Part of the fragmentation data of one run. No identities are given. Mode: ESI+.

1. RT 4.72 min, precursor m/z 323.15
MAIN PEAKS (>25%):
171.1170 259.1323 305.1395 306.1348 323.1478
OTHER PEAKS (<25%):
145.1013 159.1169 161.0960 173.0960 187.1115 217.1220 278.1396 287.1273 307.1190

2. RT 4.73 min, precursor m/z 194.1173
MAIN PEAKS (>25%):
135.0440 194.1175
OTHER PEAKS (<25%):
93.0700 107.0489 107.0856 121.1013 135.0799 135.1167 136.0472 149.0599 149.0962 153.0910 177.0548 177.0904

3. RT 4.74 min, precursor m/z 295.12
MAIN PEAKS (>25%):
119.0857 120.0806 149.0960 159.1170 161.0956 189.0913 203.1072 231.1017 231.1381 249.1118 250.1438 259.1331 277.1431 278.1387

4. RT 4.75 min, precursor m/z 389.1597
MAIN PEAKS (>25%):
389.1589
OTHER PEAKS (<25%):
81.0703 86.0965 145.1014 157.1012 159.0808 173.0957 185.0958 319.1161 337.1282 349.1263 355.1389 371.1514 372.1455

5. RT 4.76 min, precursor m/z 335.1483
MAIN PEAKS (>25%):
86.0965 229.1219 271.1323 317.1394 318.1347 335.1478
OTHER PEAKS (<25%):
89.0598 133.0859 157.1011 173.0961 243.1378 289.1440 299.1275 318.1720

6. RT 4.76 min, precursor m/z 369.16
MAIN PEAKS (>25%):
217.1214 287.1273 289.1068 289.1431 305.1376 307.1167 307.1530 317.1379 333.1331 335.1118 335.1484 351.1443 352.1438 353.1602

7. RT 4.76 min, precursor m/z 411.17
MAIN PEAKS (>25%):
241.1227 285.1484 313.1428 329.1381 331.1169 331.1541 347.1470 359.1495 375.1410 377.1224 377.1602 394.1488 395.1276 395.1721

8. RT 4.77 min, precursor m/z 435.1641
MAIN PEAKS (>25%):
435.1618
OTHER PEAKS (<25%):
83.0493 86.0965 109.0647 121.0649 123.0802 149.0235 353.1383 371.1496 383.1500 399.1427 417.1521 418.1540 419.1707

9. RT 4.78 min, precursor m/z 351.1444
MAIN PEAKS (>25%):
287.1277 333.1331 334.1301 334.1636 335.1494 351.1425
OTHER PEAKS (<25%):
217.1225 227.1070 241.1222 269.1169 271.1324 289.1441 305.1375 317.1387

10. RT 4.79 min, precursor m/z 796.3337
MAIN PEAKS (>25%):
282.1417 395.2267 796.3337
OTHER PEAKS (<25%):
86.0966 211.1062 283.1449 352.1116 396.2300 397.1682 424.0988 526.2100 639.2994 640.2978 683.2452

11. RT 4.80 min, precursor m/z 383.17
MAIN PEAKS (>25%):
215.1071 229.1221 257.1179 275.1275 285.1115 285.1480 303.1220 303.1584 321.1323 331.1170 331.1537 349.1277 349.1651 367.1381

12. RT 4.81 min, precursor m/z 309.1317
MAIN PEAKS (>25%):
109.0647 157.1012 159.1175 203.1060 220.1331 245.1168 247.1315 264.1234 291.1237 292.1185 292.1552 293.1368 309.1313
OTHER PEAKS (<25%):
246.1154

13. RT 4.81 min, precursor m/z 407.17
MAIN PEAKS (>25%):
86.0966 120.0806 136.0757 389.1620 390.1581 407.1689
OTHER PEAKS (<25%):
89.0597 255.1378 297.1469 343.1553 362.1613 371.1506 373.1258 391.1337

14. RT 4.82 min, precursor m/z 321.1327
MAIN PEAKS (>25%):
303.1229 304.1563 321.1319
OTHER PEAKS (<25%):
124.0758 157.1017 159.1169 173.0961 187.1119 215.1059 229.1223 257.1157 275.1287 303.1593 304.1194

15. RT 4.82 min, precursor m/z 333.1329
MAIN PEAKS (>25%):
333.1317
OTHER PEAKS (<25%):
103.0389 107.0854 133.0855 157.1007 159.0806 217.1230 241.1222 269.1175 287.1273 315.1241 315.1605 316.1192 316.1559

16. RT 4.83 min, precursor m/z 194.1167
MAIN PEAKS (>25%):
135.0440 194.1174
OTHER PEAKS (<25%):
93.0698 107.0491 107.0856 121.1012 122.0963 135.0800 135.1167 136.0475 149.0963 153.0909 177.0541 177.0910

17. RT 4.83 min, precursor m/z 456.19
MAIN PEAKS (>25%):
83.0493 86.0965 109.0649 357.1324 361.1280 375.1429 375.1821 385.1650 393.1530 403.1326 403.1771 421.1469 439.1624 447.3459

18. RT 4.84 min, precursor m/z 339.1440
MAIN PEAKS (>25%):
89.0598 133.0858 187.1119 229.1222 259.1322 275.1272 277.1432 293.1358 303.1218 305.1377 321.1330 322.1304 323.1487 339.1418

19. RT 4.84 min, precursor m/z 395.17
MAIN PEAKS (>25%):
313.1423 315.1218 315.1586 331.1544 333.1329 343.1172 359.1494 361.1277 361.1661 377.1629 378.1589 379.1349 379.1822 395.1679

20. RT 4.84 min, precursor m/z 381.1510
MAIN PEAKS (>25%):
89.0598 255.1384 271.1321 299.1272 301.1429 317.1382 319.1533 329.1381 345.1337 347.1496 363.1441 364.1398 365.1619 381.1483

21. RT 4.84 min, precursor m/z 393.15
MAIN PEAKS (>25%):
329.1373 375.1439 393.1508
OTHER PEAKS (<25%):
86.0965 89.0597 133.0860 241.1220 313.1417 331.1530 347.1489 357.1319 359.1501 376.1369 377.1615

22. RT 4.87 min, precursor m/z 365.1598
MAIN PEAKS (>25%):
255.1383 283.1325 301.1429 329.1376 331.1534 343.1126 347.1503 348.1475 349.1665 365.1584
OTHER PEAKS (<25%):
145.1008 203.1066 241.1227 319.1555

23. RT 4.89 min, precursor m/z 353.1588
MAIN PEAKS (>25%):
187.1113 229.1231 243.1377 271.1324 289.1431 291.1221 317.1378 319.1173 319.1536 335.1486 336.1465 337.1275 337.1650 353.1575

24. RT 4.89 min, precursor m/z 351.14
MAIN PEAKS (>25%):
287.1270 333.1323 334.1665 335.1489 351.1425
OTHER PEAKS (<25%):
157.1013 199.1110 243.1380 245.1168 271.1321 305.1379 317.1385 333.1695 334.1304

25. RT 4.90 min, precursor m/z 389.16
MAIN PEAKS (>25%):
389.1588
OTHER PEAKS (<25%):
86.0966 95.0492 107.0856 109.0649 161.0960 309.1337 337.1287 343.1539 349.1255 349.1649 355.1392 371.1495 372.1464

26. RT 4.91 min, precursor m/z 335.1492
MAIN PEAKS (>25%):
317.1387 335.1478
OTHER PEAKS (<25%):
84.0810 86.0964 157.1010 187.1111 229.1213 243.1372 271.1323 289.1438 290.1404 299.1273 318.1353 318.1727

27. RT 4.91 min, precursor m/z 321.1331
MAIN PEAKS (>25%):
303.1231 304.1564 321.1319
OTHER PEAKS (<25%):
119.0856 133.1011 145.1012 159.1172 187.1107 215.1067 229.1222 257.1163 275.1278 277.1535 303.1570

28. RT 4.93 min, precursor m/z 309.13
MAIN PEAKS (>25%):
133.1016 175.1118 203.1063 217.1220 245.1152 263.1270 264.1237 291.1216 292.1191 293.1389 309.1318
OTHER PEAKS (<25%):
109.0649 275.1273 292.1557

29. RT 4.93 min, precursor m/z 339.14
MAIN PEAKS (>25%):
145.1014 159.1171 161.0959 229.1223 257.1170 259.1318 275.1279 277.1437 303.1227 305.1377 321.1338 322.1305 323.1491 339.1418

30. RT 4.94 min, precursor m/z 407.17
MAIN PEAKS (>25%):
86.0965 120.0808 136.0755 249.1595 389.1636 390.1558 407.1691
OTHER PEAKS (<25%):
89.0598 249.1236 255.1381 297.1464 343.1547 371.1503 391.1337

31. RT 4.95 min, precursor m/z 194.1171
MAIN PEAKS (>25%):
135.0439 194.1174
OTHER PEAKS (<25%):
93.0700 107.0490 107.0852 121.1011 135.0803 135.1167 136.0475 149.0597 149.0961 153.0905 176.0709 177.0907

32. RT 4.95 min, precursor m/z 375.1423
MAIN PEAKS (>25%):
375.1418
OTHER PEAKS (<25%):
86.0966 95.0491 119.0858 145.1013 183.1494 295.1177 313.1291 329.1379 335.1465 340.1519 357.1332 357.1703 358.1652

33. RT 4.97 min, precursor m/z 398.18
MAIN PEAKS (>25%):
271.1320 289.1429 299.1270 303.1226 317.1379 335.1486 345.1327 345.1702 363.1438 363.1816 381.1553
OTHER PEAKS (<25%):
243.1374 317.1750 364.1438

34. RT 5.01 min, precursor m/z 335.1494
MAIN PEAKS (>25%):
271.1329 317.1387 335.1475
OTHER PEAKS (<25%):
86.0965 119.0852 159.1168 187.1116 229.1226 243.1382 289.1428 290.1417 299.1273 318.1362 318.1728

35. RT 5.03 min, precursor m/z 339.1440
MAIN PEAKS (>25%):
159.1168 187.1116 215.1067 229.1221 257.1179 275.1273 277.1438 293.1383 303.1226 305.1377 321.1329 322.1324 323.1487 339.1417

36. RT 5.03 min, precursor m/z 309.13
MAIN PEAKS (>25%):
109.0648 145.1006 159.1171 201.1270 203.1060 217.1228 245.1167 263.1275 264.1243 291.1223 292.1197 292.1558 293.1392 309.1314

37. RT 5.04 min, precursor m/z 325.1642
MAIN PEAKS (>25%):
173.1317 215.1073 233.1169 245.1165 249.0909 261.1115 263.1281 291.1221 307.1163 307.1527 308.1501 309.1327 325.1617
OTHER PEAKS (<25%):
201.0911

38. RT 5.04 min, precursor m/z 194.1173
MAIN PEAKS (>25%):
135.0440 194.1175
OTHER PEAKS (<25%):
93.0699 95.0492 107.0491 107.0853 121.0644 121.1011 135.0800 135.1165 136.0473 149.0961 153.0911 177.0903

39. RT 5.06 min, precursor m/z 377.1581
MAIN PEAKS (>25%):
377.1577
OTHER PEAKS (<25%):
89.0598 103.0389 120.0808 133.0854 219.1499 267.1375 285.1475 313.1425 314.1406 331.1513 341.1401 359.1483 360.1456

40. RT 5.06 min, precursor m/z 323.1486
MAIN PEAKS (>25%):
171.1167 259.1329 305.1385 323.1476
OTHER PEAKS (<25%):
145.1012 147.0806 157.1009 161.0961 203.1065 217.1214 277.1439 287.1277 306.1367 307.1540

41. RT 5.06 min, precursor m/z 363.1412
MAIN PEAKS (>25%):
363.1418
OTHER PEAKS (<25%):
119.0855 229.1217 257.1176 271.1326 299.1270 299.1634 301.1432 317.1387 327.1603 345.1344 345.1685 346.1300 346.1686

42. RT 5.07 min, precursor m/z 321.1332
MAIN PEAKS (>25%):
303.1264 303.1592 304.1556 321.1313
OTHER PEAKS (<25%):
159.1169 171.1165 173.0956 201.1269 229.1216 257.1173 257.1535 275.1273 275.1614 285.1483

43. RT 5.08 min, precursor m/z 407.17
MAIN PEAKS (>25%):
89.0597 133.0860 389.1612 407.1684
OTHER PEAKS (<25%):
87.0443 103.0390 255.1373 269.1151 297.1470 315.1585 343.1545 345.1691 371.1485 390.1574

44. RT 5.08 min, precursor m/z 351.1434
MAIN PEAKS (>25%):
287.1275 333.1326 335.1483 351.1421
OTHER PEAKS (<25%):
199.1119 241.1229 289.1430 305.1380 315.1217 315.1584 317.1383 333.1698 334.1320 334.1645

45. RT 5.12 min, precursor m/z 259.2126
MAIN PEAKS (>25%):
114.0662 168.1384 200.1643 210.1600 259.2125
OTHER PEAKS (<25%):
84.0446 97.1011 114.1277 169.1419 173.1291 185.1297 201.1676 211.1633 242.1861

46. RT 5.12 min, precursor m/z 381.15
MAIN PEAKS (>25%):
229.1217 255.1376 271.1328 273.1484 301.1429 317.1381 319.1532 329.1380 345.1329 347.1491 363.1413 364.1380 365.1599 381.1516

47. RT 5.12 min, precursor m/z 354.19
MAIN PEAKS (>25%):
217.1226 231.1372 245.1166 245.1540 263.1272 273.1144 273.1465 291.1220 291.1586 301.1423 319.1172 319.1542 337.1278 337.1645

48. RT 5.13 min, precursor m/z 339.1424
MAIN PEAKS (>25%):
145.1013 215.1067 229.1214 247.1317 259.1327 275.1273 277.1429 293.1363 303.1220 305.1372 321.1331 322.1684 323.1486 339.1415

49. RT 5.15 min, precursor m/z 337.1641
MAIN PEAKS (>25%):
159.1171 231.1378 273.1484 315.1166 319.1543 320.1519 321.1334 337.1628
OTHER PEAKS (<25%):
171.1169 187.1117 203.1058 291.1590 301.1430 321.1702

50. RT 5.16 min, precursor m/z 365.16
MAIN PEAKS (>25%):
285.1492 301.1432 303.1591 319.1543 329.1390 331.1540 343.1120 347.1496 348.1472 349.1657 365.1576
OTHER PEAKS (<25%):
157.1014 273.1482 349.1276

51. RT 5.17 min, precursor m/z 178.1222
MAIN PEAKS (>25%):
119.0492 178.1226
OTHER PEAKS (<25%):
91.0543 105.0696 119.0855 120.0526 128.9507 133.0646 133.1013 137.0958 150.0916 161.0960

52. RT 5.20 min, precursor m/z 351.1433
MAIN PEAKS (>25%):
287.1280 333.1331 335.1494 351.1425
OTHER PEAKS (<25%):
145.1013 241.1221 243.1384 271.1328 289.1426 305.1376 317.1385 333.1699 334.1297 334.1694

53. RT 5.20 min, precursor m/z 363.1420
MAIN PEAKS (>25%):
363.1417
OTHER PEAKS (<25%):
171.1169 187.1119 211.1483 271.1326 299.1269 299.1637 301.1427 317.1387 327.1588 345.1347 345.1699 346.1308 346.1677

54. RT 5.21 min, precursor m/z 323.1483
MAIN PEAKS (>25%):
113.0596 217.1225 231.1375 259.1320 305.1378 323.1470
OTHER PEAKS (<25%):
159.1174 171.1171 199.1117 243.1383 277.1437 287.1272 287.1584 306.1348

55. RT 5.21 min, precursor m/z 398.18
MAIN PEAKS (>25%):
271.1326 289.1434 299.1273 317.1383 335.1489 345.1335 345.1709 363.1437 363.1819 381.1541
OTHER PEAKS (<25%):
229.1233 243.1384 317.1745 327.1225

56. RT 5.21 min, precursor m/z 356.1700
MAIN PEAKS (>25%):
86.0966 93.0700 132.1019 140.1074 229.1222 257.1179 275.1274 275.1638 293.1376 303.1223 303.1580 321.1324 321.1687 339.1435

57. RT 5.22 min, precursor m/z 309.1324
MAIN PEAKS (>25%):
203.1076 217.1220 236.1282 245.1175 247.1325 264.1234 273.1484 291.1224 291.1583 292.1192 293.1369 309.1316
OTHER PEAKS (<25%):
263.1279 292.1566

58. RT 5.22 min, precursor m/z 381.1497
MAIN PEAKS (>25%):
255.1376 257.1535 271.1329 283.1319 301.1427 317.1386 319.1538 329.1376 345.1330 347.1489 363.1425 364.1375 365.1598 381.1458

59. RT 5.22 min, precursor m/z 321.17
MAIN PEAKS (>25%):
173.0955 187.1120 215.1061 229.1225 257.1532 303.1254 303.1544 304.1214 304.1561 321.1689
OTHER PEAKS (<25%):
201.1273 243.1376 275.1291 275.1646

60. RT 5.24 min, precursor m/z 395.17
MAIN PEAKS (>25%):
285.1481 313.1428 315.1221 315.1583 331.1537 333.1696 343.1545 361.1271 361.1666 377.1616 378.1541 379.1334 379.1811 395.1672

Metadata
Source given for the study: environmental samples
Acquired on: Q Exactive
Preparation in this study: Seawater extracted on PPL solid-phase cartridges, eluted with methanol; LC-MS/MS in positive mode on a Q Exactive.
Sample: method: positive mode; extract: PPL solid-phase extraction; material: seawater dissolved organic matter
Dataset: Marine DOM Hawaii K-Bay Survey
Accession: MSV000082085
